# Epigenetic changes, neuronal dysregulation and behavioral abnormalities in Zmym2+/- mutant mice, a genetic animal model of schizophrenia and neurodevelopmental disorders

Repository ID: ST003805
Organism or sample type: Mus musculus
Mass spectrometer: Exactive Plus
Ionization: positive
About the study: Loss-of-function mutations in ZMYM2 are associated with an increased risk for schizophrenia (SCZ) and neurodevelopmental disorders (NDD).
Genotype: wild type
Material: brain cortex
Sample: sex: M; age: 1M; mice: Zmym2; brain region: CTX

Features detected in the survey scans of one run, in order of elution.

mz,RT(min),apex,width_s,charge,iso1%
423.309,4.83,1.0e5,4,-,-
312.363,4.83,6.5e5,3,1,23
344.316,4.83,1.7e5,8,1,24
310.311,4.83,1.1e5,3,-,-
500.359,4.84,5.0e5,3,1,30
327.290,4.84,3.8e5,6,1,21
367.246,4.84,2.8e5,7,-,-
381.341,4.84,2.4e5,3,1,15
295.264,4.84,1.2e5,13,-,-
377.267,4.84,1.0e5,4,-,-
314.277,4.84,8.1e4,6,-,-
327.253,4.84,2.4e5,4,1,28
517.393,4.84,1.8e5,7,-,-
407.337,4.84,1.4e5,4,1,33
386.327,4.84,1.0e5,5,-,-
369.300,4.85,3.2e5,5,-,-
305.248,4.85,8.9e4,3,-,-
427.362,4.85,2.6e5,4,-,-
333.279,4.85,1.0e5,3,-,-
456.332,4.86,5.0e5,3,1,27
351.290,4.86,1.8e5,4,1,27
288.922,4.86,8.6e4,40,-,-
286.274,4.86,1.2e5,6,-,-
399.359,4.86,6.3e5,3,1,32
421.341,4.86,2.5e5,4,1,33
242.248,4.87,1.4e5,4,-,-
412.306,4.88,3.3e5,3,1,27
358.241,4.88,4.2e5,3,1,26
370.332,4.88,1.4e5,4,1,23
385.179,4.88,1.4e5,3,1,27
488.326,4.88,1.2e5,3,-,-
546.356,4.88,1.1e5,3,-,-
353.305,4.89,2.0e5,4,1,20
363.197,4.89,1.5e5,3,1,23
451.149,4.89,8.9e4,31,-,-
236.083,4.90,7.9e4,9,-,-
252.046,4.90,3.0e5,31,-,-
532.352,4.91,1.0e5,3,-,-
340.322,4.91,9.6e4,3,-,-
452.395,4.91,7.6e4,4,-,-
